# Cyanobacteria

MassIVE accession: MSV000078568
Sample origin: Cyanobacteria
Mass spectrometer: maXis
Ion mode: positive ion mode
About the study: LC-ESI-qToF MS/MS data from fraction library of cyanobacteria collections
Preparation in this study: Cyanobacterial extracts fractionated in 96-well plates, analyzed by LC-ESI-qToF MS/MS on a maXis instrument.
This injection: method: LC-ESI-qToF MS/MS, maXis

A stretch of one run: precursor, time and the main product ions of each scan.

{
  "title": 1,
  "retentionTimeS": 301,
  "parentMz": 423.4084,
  "mz": [217.248, 235.256, 251.256, 275.260, 369.354, 387.374, 405.388, 406.402, 407.406, 423.405],
  "RelativeIntensity": [1748, 1863, 2680, 1797, 1944, 1878, 5786, 1863, 2810, 9999]
}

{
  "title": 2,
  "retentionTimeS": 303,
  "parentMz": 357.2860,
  "mz": [149.123, 189.172, 215.202, 229.222, 230.225, 233.217, 270.280, 271.282, 287.290, 355.350],
  "RelativeIntensity": [1071, 695, 556, 5566, 798, 458, 9999, 2276, 1056, 530]
}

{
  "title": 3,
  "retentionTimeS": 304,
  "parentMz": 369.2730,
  "mz": [171.182, 211.158, 213.154, 221.211, 237.183, 265.323, 266.329, 291.321, 307.336, 367.359],
  "RelativeIntensity": [2691, 4875, 2691, 2793, 2691, 2996, 2945, 9999, 2793, 3453]
}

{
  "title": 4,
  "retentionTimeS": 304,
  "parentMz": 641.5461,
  "mz": [207.194, 229.183, 270.278, 287.287, 309.343, 331.335, 333.351, 355.340, 357.360, 358.364],
  "RelativeIntensity": [3886, 4314, 3820, 3100, 3056, 3506, 6987, 3303, 9999, 3459]
}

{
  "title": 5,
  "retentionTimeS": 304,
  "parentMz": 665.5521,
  "mz": [251.216, 291.263, 292.273, 309.341, 310.276, 355.342, 357.364, 358.368, 379.355, 380.364],
  "RelativeIntensity": [3403, 2220, 1577, 1660, 1743, 1805, 2883, 3049, 9999, 5039]
}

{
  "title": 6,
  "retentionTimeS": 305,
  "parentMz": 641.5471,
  "mz": [207.188, 229.184, 309.340, 311.301, 331.333, 333.355, 337.324, 356.347, 357.363, 358.363],
  "RelativeIntensity": [2241, 1970, 2783, 1990, 2964, 1557, 1548, 1387, 9999, 1669]
}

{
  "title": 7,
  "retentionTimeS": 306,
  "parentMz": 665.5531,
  "mz": [171.113, 251.216, 291.264, 292.270, 333.290, 333.351, 357.363, 361.337, 379.354, 380.361],
  "RelativeIntensity": [823, 2042, 1412, 849, 1067, 823, 1404, 950, 9999, 1311]
}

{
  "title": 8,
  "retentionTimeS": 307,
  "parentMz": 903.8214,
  "mz": [211.112, 217.130, 229.133, 307.228, 313.244, 325.241, 331.259, 332.262, 617.536, 618.544],
  "RelativeIntensity": [748, 1584, 3174, 994, 2741, 856, 9999, 1889, 4689, 1152]
}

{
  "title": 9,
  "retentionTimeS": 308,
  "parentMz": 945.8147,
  "mz": [211.062, 229.076, 285.115, 303.128, 307.156, 315.126, 325.168, 355.158, 373.169, 659.385],
  "RelativeIntensity": [4655, 3161, 7367, 6811, 4973, 9999, 3532, 9535, 8188, 6030]
}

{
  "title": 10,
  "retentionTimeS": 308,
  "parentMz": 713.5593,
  "mz": [251.102, 267.095, 291.130, 292.141, 307.162, 316.130, 321.139, 358.198, 379.183, 380.181],
  "RelativeIntensity": [1927, 1466, 1326, 1606, 1366, 1587, 1385, 1606, 9999, 3374]
}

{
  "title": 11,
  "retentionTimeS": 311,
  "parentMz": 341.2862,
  "mz": [131.081, 134.079, 141.069, 211.061, 247.073, 255.095, 295.120, 323.199, 325.187, 339.192],
  "RelativeIntensity": [1407, 1624, 1191, 1710, 1233, 1299, 1429, 4828, 1277, 9999]
}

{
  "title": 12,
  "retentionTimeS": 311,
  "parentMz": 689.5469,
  "mz": [311.160, 312.161, 339.194, 340.200, 355.179, 357.203, 358.207, 361.197, 373.171, 379.182],
  "RelativeIntensity": [3774, 1975, 2256, 790, 922, 9999, 3310, 1133, 1106, 1633]
}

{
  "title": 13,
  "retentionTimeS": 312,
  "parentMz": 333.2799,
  "mz": [135.077, 138.067, 193.084, 204.112, 207.097, 209.133, 245.112, 247.135, 315.192, 331.185],
  "RelativeIntensity": [1770, 1311, 1197, 9999, 1262, 2065, 3132, 1459, 1361, 1885]
}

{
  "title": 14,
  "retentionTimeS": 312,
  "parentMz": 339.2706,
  "mz": [119.095, 131.089, 143.081, 157.088, 172.114, 246.160, 323.203, 337.100, 337.182, 337.251],
  "RelativeIntensity": [5051, 7940, 4948, 5051, 5361, 5051, 9999, 5463, 7012, 5774]
}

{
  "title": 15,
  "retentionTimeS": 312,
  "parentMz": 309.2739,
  "mz": [149.096, 167.108, 179.097, 193.081, 195.013, 207.098, 208.100, 249.143, 275.203, 307.181],
  "RelativeIntensity": [909, 595, 768, 909, 595, 9999, 2002, 693, 1244, 627]
}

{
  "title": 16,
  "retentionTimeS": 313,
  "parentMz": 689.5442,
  "mz": [226.089, 299.158, 311.161, 312.166, 339.192, 340.192, 357.203, 358.205, 361.178, 371.131],
  "RelativeIntensity": [852, 778, 5634, 1448, 1171, 2130, 9999, 2546, 831, 916]
}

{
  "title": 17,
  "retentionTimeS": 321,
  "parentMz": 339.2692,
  "mz": [99.970, 239.213, 261.147, 277.175, 297.081, 301.214, 323.199, 325.174, 337.107, 337.230],
  "RelativeIntensity": [2065, 1807, 1775, 3743, 1872, 3163, 9999, 3163, 2065, 1936]
}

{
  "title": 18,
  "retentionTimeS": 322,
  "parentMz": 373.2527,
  "mz": [191.035, 235.062, 275.094, 295.222, 317.209, 331.156, 355.158, 356.162, 371.173, 371.215],
  "RelativeIntensity": [5548, 6248, 9999, 6172, 7187, 5467, 9532, 5467, 5390, 6015]
}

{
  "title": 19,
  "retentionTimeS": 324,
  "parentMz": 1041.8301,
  "mz": [235.062, 275.094, 337.147, 355.158, 356.159, 357.159, 357.187, 373.165, 592.290, 671.352],
  "RelativeIntensity": [1876, 4277, 1538, 9999, 3227, 2383, 1914, 6474, 2101, 1688]
}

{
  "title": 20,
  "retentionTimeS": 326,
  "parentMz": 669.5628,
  "mz": [193.087, 205.086, 231.092, 315.197, 333.200, 339.194, 340.188, 357.201, 358.206, 373.166],
  "RelativeIntensity": [1407, 1482, 1531, 1357, 2976, 1444, 1210, 9999, 2729, 1210]
}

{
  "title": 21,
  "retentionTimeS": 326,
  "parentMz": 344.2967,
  "mz": [105.072, 117.067, 131.083, 145.099, 173.130, 288.234, 299.198, 324.205, 326.200, 342.218],
  "RelativeIntensity": [1355, 1587, 2085, 998, 1444, 1247, 1319, 5991, 1337, 9999]
}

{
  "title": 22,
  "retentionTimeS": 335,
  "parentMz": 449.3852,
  "mz": [177.021, 187.031, 189.020, 195.031, 231.052, 362.172, 370.207, 373.166, 413.273, 419.266],
  "RelativeIntensity": [2742, 2686, 3201, 4799, 4114, 2914, 3257, 9999, 2856, 3143]
}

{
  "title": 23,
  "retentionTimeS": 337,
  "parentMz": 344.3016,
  "mz": [97.989, 133.031, 133.066, 140.044, 171.086, 201.130, 213.088, 240.238, 327.217, 342.243],
  "RelativeIntensity": [5591, 5697, 5482, 6771, 6557, 5377, 5377, 5267, 6236, 9999]
}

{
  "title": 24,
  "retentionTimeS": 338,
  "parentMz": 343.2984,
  "mz": [123.121, 134.093, 143.085, 147.077, 211.060, 213.125, 216.140, 310.189, 325.210, 341.207],
  "RelativeIntensity": [6709, 6100, 6467, 9999, 6342, 6100, 5976, 6952, 8171, 8538]
}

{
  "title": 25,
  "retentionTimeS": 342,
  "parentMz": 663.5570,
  "mz": [221.086, 239.092, 251.091, 269.103, 333.172, 335.217, 349.199, 350.201, 351.183, 369.194],
  "RelativeIntensity": [1452, 3239, 2624, 2137, 2025, 1592, 9999, 3073, 2192, 1159]
}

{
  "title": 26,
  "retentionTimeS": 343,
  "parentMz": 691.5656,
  "mz": [151.038, 173.015, 191.071, 270.161, 313.177, 357.201, 358.208, 359.218, 379.183, 380.184],
  "RelativeIntensity": [1108, 1072, 1044, 881, 1044, 9999, 2734, 926, 2634, 1053]
}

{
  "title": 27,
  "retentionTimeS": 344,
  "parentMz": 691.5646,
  "mz": [173.015, 228.110, 313.182, 339.193, 341.202, 357.201, 358.205, 359.214, 377.226, 379.183],
  "RelativeIntensity": [962, 698, 518, 1362, 518, 9999, 2459, 1216, 602, 3264]
}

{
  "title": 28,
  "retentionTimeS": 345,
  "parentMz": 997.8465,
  "mz": [221.083, 239.096, 251.093, 269.103, 333.172, 351.185, 352.188, 355.157, 373.171, 663.414],
  "RelativeIntensity": [4130, 5346, 8246, 5825, 9999, 9579, 3054, 4924, 4431, 4790]
}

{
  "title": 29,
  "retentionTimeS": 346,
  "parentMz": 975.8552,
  "mz": [251.095, 269.103, 287.114, 333.175, 334.175, 351.184, 352.183, 369.192, 515.291, 545.310],
  "RelativeIntensity": [9999, 6938, 3305, 7651, 2715, 8222, 2837, 3366, 2776, 4162]
}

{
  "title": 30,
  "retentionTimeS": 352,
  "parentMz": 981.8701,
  "mz": [217.080, 229.081, 333.174, 339.190, 351.184, 357.200, 358.203, 669.428, 670.434, 671.430],
  "RelativeIntensity": [2259, 4145, 1186, 3608, 1396, 9999, 2282, 8778, 2866, 1027]
}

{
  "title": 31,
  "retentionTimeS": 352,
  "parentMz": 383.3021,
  "mz": [175.071, 216.110, 242.126, 255.134, 295.168, 296.172, 297.178, 309.207, 313.181, 337.179],
  "RelativeIntensity": [3454, 1867, 1687, 3513, 2088, 9999, 2551, 1908, 1647, 3855]
}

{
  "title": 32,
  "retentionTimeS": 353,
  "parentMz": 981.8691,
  "mz": [229.080, 230.079, 339.191, 341.183, 351.185, 357.199, 358.200, 363.184, 669.429, 670.434],
  "RelativeIntensity": [9999, 1904, 3542, 1960, 1765, 9257, 2031, 1638, 8725, 3264]
}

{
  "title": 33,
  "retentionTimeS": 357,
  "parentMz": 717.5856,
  "mz": [116.992, 171.037, 211.071, 293.104, 359.217, 363.193, 375.193, 381.201, 382.205, 383.222],
  "RelativeIntensity": [1066, 980, 1654, 1139, 1568, 1396, 1274, 9999, 2328, 1605]
}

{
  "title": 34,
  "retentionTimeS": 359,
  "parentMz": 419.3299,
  "mz": [179.069, 219.098, 220.100, 273.144, 274.149, 333.174, 341.204, 343.224, 344.223, 385.229],
  "RelativeIntensity": [1789, 9999, 2322, 1699, 883, 883, 917, 1732, 861, 895]
}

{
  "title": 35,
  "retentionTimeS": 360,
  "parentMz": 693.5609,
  "mz": [190.097, 193.083, 271.127, 272.133, 341.210, 358.162, 359.218, 360.221, 363.201, 371.149],
  "RelativeIntensity": [1218, 974, 5205, 1449, 1526, 1089, 9999, 1666, 1936, 1269]
}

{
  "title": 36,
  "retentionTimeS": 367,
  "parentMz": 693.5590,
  "mz": [149.062, 175.110, 190.098, 193.081, 231.097, 341.207, 357.200, 359.218, 360.224, 393.196],
  "RelativeIntensity": [1213, 1452, 892, 938, 1636, 2414, 1910, 9999, 1258, 904]
}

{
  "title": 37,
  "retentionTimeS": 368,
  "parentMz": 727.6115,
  "mz": [180.097, 359.213, 371.146, 373.161, 373.200, 377.167, 383.271, 391.338, 419.247, 589.293],
  "RelativeIntensity": [6375, 7911, 5605, 6593, 5934, 8133, 5605, 5934, 9999, 6046]
}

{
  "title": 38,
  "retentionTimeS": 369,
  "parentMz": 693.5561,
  "mz": [175.108, 190.096, 207.098, 219.098, 231.101, 341.208, 342.212, 357.196, 359.219, 360.219],
  "RelativeIntensity": [654, 1643, 698, 628, 2020, 2871, 427, 635, 9999, 2286]
}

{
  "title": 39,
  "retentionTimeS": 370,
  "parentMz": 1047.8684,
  "mz": [235.063, 253.069, 357.171, 358.171, 375.183, 376.187, 399.187, 553.283, 693.399, 717.425],
  "RelativeIntensity": [3757, 2402, 9999, 2148, 3383, 2944, 1760, 3130, 2927, 2267]
}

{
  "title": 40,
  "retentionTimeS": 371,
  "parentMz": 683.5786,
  "mz": [147.109, 192.076, 231.093, 235.067, 313.226, 345.237, 359.213, 383.225, 445.030, 681.385],
  "RelativeIntensity": [4951, 4854, 7574, 4951, 5632, 6699, 9999, 4951, 5342, 5729]
}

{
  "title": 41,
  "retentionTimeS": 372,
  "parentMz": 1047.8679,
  "mz": [235.063, 253.077, 357.172, 358.176, 375.184, 381.207, 393.202, 553.284, 554.288, 693.408],
  "RelativeIntensity": [4306, 2246, 9999, 2433, 4797, 2820, 2347, 4069, 2297, 2263]
}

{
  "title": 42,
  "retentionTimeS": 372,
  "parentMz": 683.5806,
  "mz": [219.106, 258.175, 274.104, 280.147, 341.218, 343.145, 345.243, 371.174, 498.312, 597.319],
  "RelativeIntensity": [8319, 4862, 4767, 4862, 9999, 5141, 7570, 5141, 4767, 5237]
}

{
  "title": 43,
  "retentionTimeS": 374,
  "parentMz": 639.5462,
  "mz": [218.162, 283.202, 301.142, 301.214, 302.142, 319.228, 344.153, 467.335, 620.437, 637.439],
  "RelativeIntensity": [5703, 5904, 9999, 5971, 4092, 4832, 5971, 4698, 4360, 6441]
}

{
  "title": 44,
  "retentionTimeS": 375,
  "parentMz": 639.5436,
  "mz": [301.138, 301.216, 302.134, 302.219, 319.226, 322.205, 359.216, 553.314, 619.436, 637.441],
  "RelativeIntensity": [7817, 9999, 8634, 6000, 6728, 7179, 8454, 8910, 8093, 8820]
}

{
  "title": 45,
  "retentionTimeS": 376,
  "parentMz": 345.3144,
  "mz": [129.066, 141.073, 145.098, 187.146, 237.177, 258.155, 325.215, 327.225, 343.148, 343.222],
  "RelativeIntensity": [1039, 981, 1086, 1296, 1016, 2793, 1483, 1039, 9999, 1437]
}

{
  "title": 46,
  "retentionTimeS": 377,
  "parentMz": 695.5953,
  "mz": [191.067, 357.203, 359.219, 360.219, 363.186, 375.182, 381.201, 382.197, 383.214, 385.236],
  "RelativeIntensity": [5239, 657, 9999, 2095, 743, 532, 1088, 484, 1587, 1481]
}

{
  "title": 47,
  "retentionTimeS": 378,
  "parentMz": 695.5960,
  "mz": [191.068, 192.073, 341.211, 357.201, 359.219, 360.222, 381.196, 383.218, 384.214, 385.231],
  "RelativeIntensity": [5151, 743, 1134, 582, 9999, 1766, 1456, 1651, 636, 506]
}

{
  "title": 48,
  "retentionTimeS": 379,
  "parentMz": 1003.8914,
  "mz": [195.032, 239.094, 257.106, 335.188, 353.198, 357.174, 358.177, 371.211, 375.184, 557.318],
  "RelativeIntensity": [2519, 4502, 3166, 4045, 4243, 9999, 3376, 2462, 2895, 3857]
}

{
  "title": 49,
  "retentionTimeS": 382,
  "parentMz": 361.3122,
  "mz": [191.066, 191.104, 231.096, 232.142, 233.147, 245.111, 257.111, 273.147, 341.203, 359.217],
  "RelativeIntensity": [4887, 1077, 1976, 9999, 2395, 1648, 2671, 2912, 2724, 2422]
}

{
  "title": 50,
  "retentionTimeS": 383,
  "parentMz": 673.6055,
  "mz": [191.068, 235.130, 257.112, 337.234, 338.237, 343.221, 359.216, 360.219, 361.233, 362.237],
  "RelativeIntensity": [4235, 6186, 3198, 9262, 3462, 3674, 9999, 3654, 9877, 4445]
}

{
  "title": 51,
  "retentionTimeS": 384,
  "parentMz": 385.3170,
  "mz": [165.050, 177.051, 213.124, 218.129, 253.160, 299.160, 300.165, 323.197, 367.222, 383.216],
  "RelativeIntensity": [3638, 9999, 3455, 4007, 3051, 9816, 3493, 8162, 4412, 4743]
}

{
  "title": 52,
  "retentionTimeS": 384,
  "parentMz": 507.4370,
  "mz": [131.083, 171.067, 181.119, 211.147, 227.129, 247.158, 353.204, 378.203, 381.187, 461.399],
  "RelativeIntensity": [7607, 5220, 4779, 4867, 7254, 6370, 9999, 4954, 5664, 4954]
}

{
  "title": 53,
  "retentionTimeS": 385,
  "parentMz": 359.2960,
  "mz": [139.035, 151.036, 191.068, 217.083, 255.171, 273.145, 341.208, 342.217, 357.170, 357.207],
  "RelativeIntensity": [5023, 8571, 7916, 4277, 7829, 9999, 5087, 4321, 5481, 5043]
}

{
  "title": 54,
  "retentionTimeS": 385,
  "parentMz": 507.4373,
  "mz": [166.028, 211.067, 229.069, 335.185, 339.175, 357.173, 361.153, 381.190, 421.216, 488.348],
  "RelativeIntensity": [4274, 4671, 5654, 9999, 3617, 3617, 3682, 3946, 6246, 4473]
}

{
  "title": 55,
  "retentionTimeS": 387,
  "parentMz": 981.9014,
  "mz": [211.063, 229.074, 335.188, 336.191, 353.199, 354.203, 359.213, 507.295, 667.444, 668.447],
  "RelativeIntensity": [7685, 3098, 7323, 2068, 5566, 1644, 2032, 2329, 9999, 4404]
}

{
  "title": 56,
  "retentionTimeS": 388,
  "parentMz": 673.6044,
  "mz": [151.035, 177.125, 335.217, 337.234, 338.239, 357.208, 359.219, 360.221, 361.234, 362.233],
  "RelativeIntensity": [2323, 1210, 687, 7031, 1748, 603, 9999, 2258, 2551, 889]
}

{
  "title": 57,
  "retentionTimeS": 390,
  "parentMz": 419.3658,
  "mz": [194.147, 219.096, 239.121, 264.140, 289.144, 292.817, 293.136, 331.153, 357.176, 385.234],
  "RelativeIntensity": [4285, 5938, 4961, 7592, 9999, 5109, 4885, 8341, 5109, 8865]
}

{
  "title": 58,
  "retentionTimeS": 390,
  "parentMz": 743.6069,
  "mz": [323.195, 324.198, 359.209, 381.196, 383.216, 384.226, 385.231, 407.215, 507.296, 741.421],
  "RelativeIntensity": [5112, 3808, 1615, 1594, 9999, 2029, 4284, 2278, 1532, 1656]
}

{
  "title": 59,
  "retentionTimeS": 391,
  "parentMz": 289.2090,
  "mz": [98.963, 103.962, 121.103, 123.113, 141.026, 159.117, 167.039, 211.066, 286.312, 287.316],
  "RelativeIntensity": [6311, 6667, 5954, 9405, 6311, 5836, 9999, 6905, 6311, 7143]
}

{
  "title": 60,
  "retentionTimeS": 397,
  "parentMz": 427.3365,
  "mz": [157.100, 173.136, 185.131, 244.971, 267.210, 285.218, 307.203, 359.212, 367.225, 368.229],
  "RelativeIntensity": [865, 891, 684, 761, 692, 1047, 1454, 1003, 9999, 1946]
}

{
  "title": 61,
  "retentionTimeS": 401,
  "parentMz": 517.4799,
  "mz": [161.040, 189.092, 199.022, 215.019, 252.119, 289.185, 372.190, 372.225, 399.698, 481.308],
  "RelativeIntensity": [9136, 7104, 7686, 7972, 6959, 6382, 6382, 9999, 6668, 6668]
}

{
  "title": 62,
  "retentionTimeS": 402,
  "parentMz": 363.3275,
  "mz": [141.073, 177.119, 181.122, 190.095, 207.097, 230.129, 286.311, 312.367, 361.236, 363.326],
  "RelativeIntensity": [2228, 5223, 2349, 9999, 2915, 2228, 5912, 2349, 4900, 2267]
}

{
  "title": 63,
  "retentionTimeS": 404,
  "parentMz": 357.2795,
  "mz": [151.038, 152.046, 177.053, 189.089, 190.094, 215.146, 231.096, 313.149, 341.205, 355.227],
  "RelativeIntensity": [1509, 1453, 1453, 1207, 1792, 1320, 1566, 1226, 1735, 9999]
}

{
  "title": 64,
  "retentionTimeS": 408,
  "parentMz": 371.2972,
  "mz": [163.072, 203.106, 231.098, 243.135, 244.143, 245.135, 284.176, 368.172, 369.178, 369.236],
  "RelativeIntensity": [2414, 1559, 3098, 4772, 2148, 1844, 9999, 1787, 4790, 3327]
}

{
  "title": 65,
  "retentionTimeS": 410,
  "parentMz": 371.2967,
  "mz": [151.110, 164.078, 203.105, 243.137, 244.141, 284.174, 325.178, 326.179, 353.207, 369.238],
  "RelativeIntensity": [1952, 1676, 1712, 5600, 2063, 9999, 8617, 1897, 2450, 3462]
}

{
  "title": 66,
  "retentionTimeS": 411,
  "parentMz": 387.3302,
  "mz": [121.024, 135.079, 217.082, 217.120, 218.116, 258.157, 299.161, 300.163, 385.236, 385.294],
  "RelativeIntensity": [1954, 2134, 8339, 3248, 2522, 9856, 9538, 2091, 2271, 9999]
}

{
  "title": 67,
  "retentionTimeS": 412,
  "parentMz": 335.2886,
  "mz": [147.081, 179.065, 207.098, 223.128, 234.159, 235.128, 235.161, 275.161, 276.163, 333.243],
  "RelativeIntensity": [904, 987, 2558, 1079, 9999, 3535, 2076, 2568, 1367, 1449]
}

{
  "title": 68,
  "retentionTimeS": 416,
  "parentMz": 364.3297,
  "mz": [233.149, 234.156, 235.131, 236.131, 257.116, 261.152, 275.158, 286.307, 300.221, 324.220],
  "RelativeIntensity": [1560, 1326, 9999, 2903, 1023, 1006, 2920, 1107, 1006, 1023]
}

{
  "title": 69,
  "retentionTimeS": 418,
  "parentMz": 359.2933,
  "mz": [173.093, 181.081, 191.068, 193.083, 233.113, 234.117, 273.146, 274.152, 315.160, 341.205],
  "RelativeIntensity": [1013, 1184, 2179, 1372, 6943, 2439, 9999, 1337, 1417, 1830]
}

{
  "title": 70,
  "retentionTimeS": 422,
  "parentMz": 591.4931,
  "mz": [109.104, 213.160, 288.061, 315.164, 316.172, 319.170, 333.169, 356.197, 395.201, 567.540],
  "RelativeIntensity": [1055, 979, 961, 9999, 1940, 1130, 3503, 998, 998, 1036]
}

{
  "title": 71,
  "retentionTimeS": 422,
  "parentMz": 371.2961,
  "mz": [151.036, 164.082, 205.083, 213.124, 245.114, 246.118, 277.178, 353.204, 369.122, 369.240],
  "RelativeIntensity": [1027, 987, 4956, 1454, 4050, 867, 1540, 874, 3681, 9999]
}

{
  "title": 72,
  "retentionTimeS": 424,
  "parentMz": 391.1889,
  "mz": [117.088, 143.086, 174.097, 219.099, 266.087, 303.077, 304.235, 315.016, 315.163, 388.279],
  "RelativeIntensity": [5634, 6435, 5634, 9541, 5977, 6550, 5634, 7013, 9999, 5863]
}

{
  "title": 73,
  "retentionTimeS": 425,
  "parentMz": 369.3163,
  "mz": [165.074, 187.112, 201.126, 205.084, 220.932, 243.057, 258.170, 285.147, 367.230, 369.319],
  "RelativeIntensity": [6074, 4348, 2985, 9999, 2932, 4661, 3090, 3353, 3719, 3142]
}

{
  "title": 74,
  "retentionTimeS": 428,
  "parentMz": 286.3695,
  "mz": [192.002, 196.013, 206.120, 208.105, 229.201, 230.124, 254.157, 269.306, 284.298, 284.332],
  "RelativeIntensity": [2990, 2990, 2500, 2647, 4609, 2500, 2401, 3971, 2401, 9999]
}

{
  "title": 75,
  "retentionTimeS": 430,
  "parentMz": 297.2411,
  "mz": [54.899, 105.072, 109.065, 129.096, 215.865, 236.211, 261.149, 282.254, 288.162, 291.164],
  "RelativeIntensity": [6051, 6296, 5928, 5928, 7160, 6670, 6051, 8767, 7534, 9999]
}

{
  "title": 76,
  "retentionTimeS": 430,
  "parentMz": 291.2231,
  "mz": [153.021, 155.104, 157.126, 159.118, 160.132, 161.097, 161.141, 175.141, 217.196, 235.203],
  "RelativeIntensity": [3354, 5366, 3421, 3622, 9999, 3555, 3555, 6037, 5098, 3488]
}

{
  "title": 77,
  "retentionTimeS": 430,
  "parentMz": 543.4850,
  "mz": [156.137, 237.053, 291.163, 292.165, 293.170, 309.128, 309.171, 310.174, 327.178, 541.315],
  "RelativeIntensity": [633, 832, 9999, 3205, 1019, 720, 5839, 1329, 919, 807]
}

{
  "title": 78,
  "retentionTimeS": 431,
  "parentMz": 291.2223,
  "mz": [111.119, 160.134, 217.196, 235.069, 235.203, 253.213, 256.119, 259.203, 267.165, 282.157],
  "RelativeIntensity": [8862, 9999, 5526, 5908, 7809, 5717, 6574, 6001, 6192, 6476]
}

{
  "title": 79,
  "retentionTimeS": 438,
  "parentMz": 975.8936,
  "mz": [295.173, 345.195, 423.251, 433.159, 439.273, 442.303, 499.338, 500.340, 501.341, 573.389],
  "RelativeIntensity": [1024, 1220, 1329, 1329, 2201, 1067, 9999, 4074, 2744, 1155]
}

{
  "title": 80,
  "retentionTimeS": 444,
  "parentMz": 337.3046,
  "mz": [179.098, 207.097, 223.158, 235.128, 236.175, 237.185, 263.163, 265.177, 319.224, 335.220],
  "RelativeIntensity": [3352, 3622, 2964, 4940, 7842, 3772, 9999, 3352, 5178, 3233]
}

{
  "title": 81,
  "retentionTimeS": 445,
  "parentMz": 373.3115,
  "mz": [139.108, 190.092, 203.106, 244.144, 245.145, 261.151, 285.144, 286.153, 303.125, 355.225],
  "RelativeIntensity": [1433, 2203, 4072, 9999, 5610, 1538, 2325, 1870, 1258, 1661]
}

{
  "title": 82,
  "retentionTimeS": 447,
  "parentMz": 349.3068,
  "mz": [135.077, 180.108, 220.142, 233.150, 235.131, 261.146, 262.148, 275.169, 331.221, 332.231],
  "RelativeIntensity": [1186, 816, 9999, 1108, 738, 6625, 699, 826, 1467, 758]
}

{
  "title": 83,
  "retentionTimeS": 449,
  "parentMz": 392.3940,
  "mz": [149.021, 164.099, 220.163, 221.173, 236.162, 250.177, 277.218, 325.173, 350.262, 374.304],
  "RelativeIntensity": [2575, 2073, 2442, 6324, 3712, 8397, 2073, 2341, 3076, 9999]
}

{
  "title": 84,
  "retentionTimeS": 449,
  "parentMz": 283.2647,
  "mz": [109.060, 121.103, 136.123, 149.135, 159.072, 165.125, 217.195, 235.202, 267.139, 281.193],
  "RelativeIntensity": [7099, 7250, 7328, 6259, 4121, 5039, 9999, 5649, 5341, 8778]
}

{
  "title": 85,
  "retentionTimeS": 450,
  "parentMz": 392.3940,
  "mz": [192.136, 220.167, 221.174, 222.180, 236.164, 238.175, 250.176, 350.262, 374.302, 375.311],
  "RelativeIntensity": [1931, 1848, 9999, 2640, 2574, 1782, 6089, 1848, 4488, 2408]
}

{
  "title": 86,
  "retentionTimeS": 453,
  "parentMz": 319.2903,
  "mz": [105.072, 107.089, 131.094, 153.017, 165.021, 167.062, 245.174, 247.207, 259.721, 303.232],
  "RelativeIntensity": [8586, 6630, 6956, 9999, 6847, 7608, 6956, 9347, 6738, 9564]
}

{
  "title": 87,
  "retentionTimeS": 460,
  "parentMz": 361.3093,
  "mz": [193.082, 194.088, 267.158, 272.175, 283.146, 285.174, 286.179, 303.179, 317.176, 318.189],
  "RelativeIntensity": [9999, 1625, 1000, 903, 861, 875, 1000, 1042, 2180, 1055]
}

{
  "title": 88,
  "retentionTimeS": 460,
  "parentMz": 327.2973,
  "mz": [94.922, 109.069, 171.116, 173.130, 209.133, 267.163, 303.194, 309.166, 325.211, 325.252],
  "RelativeIntensity": [2594, 2050, 3223, 2971, 2385, 3683, 2092, 3223, 9999, 2217]
}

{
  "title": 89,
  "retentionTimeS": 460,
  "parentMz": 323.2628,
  "mz": [161.128, 177.130, 199.121, 213.128, 265.249, 267.158, 277.225, 281.165, 285.160, 321.189],
  "RelativeIntensity": [9534, 7998, 6765, 8766, 8153, 7533, 9999, 9689, 8308, 9076]
}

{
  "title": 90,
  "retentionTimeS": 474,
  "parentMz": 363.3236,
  "mz": [135.077, 233.144, 234.158, 235.127, 235.159, 251.162, 275.161, 276.167, 345.233, 346.249],
  "RelativeIntensity": [1774, 1152, 9999, 892, 1017, 1670, 4980, 1286, 986, 913]
}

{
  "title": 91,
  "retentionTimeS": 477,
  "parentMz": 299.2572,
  "mz": [125.096, 138.140, 149.138, 178.172, 209.187, 219.206, 220.213, 238.225, 255.232, 256.234],
  "RelativeIntensity": [5462, 4815, 3517, 2638, 3332, 3842, 9999, 6759, 4120, 9068]
}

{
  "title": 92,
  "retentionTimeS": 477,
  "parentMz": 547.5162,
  "mz": [237.041, 293.179, 294.182, 297.171, 311.189, 312.194, 329.199, 330.206, 411.250, 545.401],
  "RelativeIntensity": [255, 9999, 1905, 380, 5707, 1235, 1317, 396, 290, 428]
}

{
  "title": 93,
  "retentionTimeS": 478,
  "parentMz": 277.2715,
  "mz": [107.083, 133.101, 141.072, 143.081, 149.157, 166.081, 185.132, 231.185, 257.084, 275.163],
  "RelativeIntensity": [6997, 6500, 6373, 6623, 6874, 6249, 9999, 6126, 6874, 9871]
}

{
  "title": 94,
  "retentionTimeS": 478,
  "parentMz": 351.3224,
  "mz": [149.092, 170.991, 179.106, 208.142, 249.144, 250.150, 277.175, 309.152, 311.148, 349.210],
  "RelativeIntensity": [2401, 1858, 1920, 2192, 9999, 1754, 1795, 3464, 4467, 3674]
}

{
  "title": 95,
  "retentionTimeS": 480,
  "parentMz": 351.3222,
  "mz": [102.040, 167.020, 179.104, 194.129, 218.172, 233.123, 249.147, 293.174, 311.151, 349.206],
  "RelativeIntensity": [1440, 1333, 2134, 2267, 1546, 1493, 9999, 2213, 2159, 8588]
}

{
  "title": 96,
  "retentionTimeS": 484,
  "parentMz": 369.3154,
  "mz": [159.123, 222.063, 269.163, 281.174, 299.195, 300.198, 310.208, 322.081, 367.196, 367.247],
  "RelativeIntensity": [3557, 3557, 3803, 4722, 9999, 5153, 4048, 3619, 8774, 4722]
}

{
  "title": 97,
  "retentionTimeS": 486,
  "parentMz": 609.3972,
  "mz": [476.218, 477.222, 486.234, 503.248, 515.242, 531.237, 550.262, 551.263, 591.252, 592.256],
  "RelativeIntensity": [5749, 7909, 5882, 6666, 9738, 9999, 6730, 5749, 7775, 5818]
}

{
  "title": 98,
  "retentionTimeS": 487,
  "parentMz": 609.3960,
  "mz": [477.227, 503.241, 504.245, 521.259, 531.239, 532.240, 550.253, 559.237, 560.238, 591.255],
  "RelativeIntensity": [6570, 3828, 3903, 4188, 8108, 3635, 9999, 5389, 3599, 6930]
}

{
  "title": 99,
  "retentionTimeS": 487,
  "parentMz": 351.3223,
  "mz": [107.085, 110.069, 111.010, 181.063, 196.072, 221.113, 222.119, 327.165, 349.186, 349.244],
  "RelativeIntensity": [679, 578, 578, 555, 657, 9999, 1800, 895, 838, 7758]
}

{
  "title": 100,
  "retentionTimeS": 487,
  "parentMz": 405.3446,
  "mz": [127.145, 238.068, 257.109, 281.177, 299.184, 309.242, 311.167, 325.131, 340.217, 350.189],
  "RelativeIntensity": [5735, 7199, 6534, 7998, 9999, 5735, 6133, 7336, 7199, 5735]
}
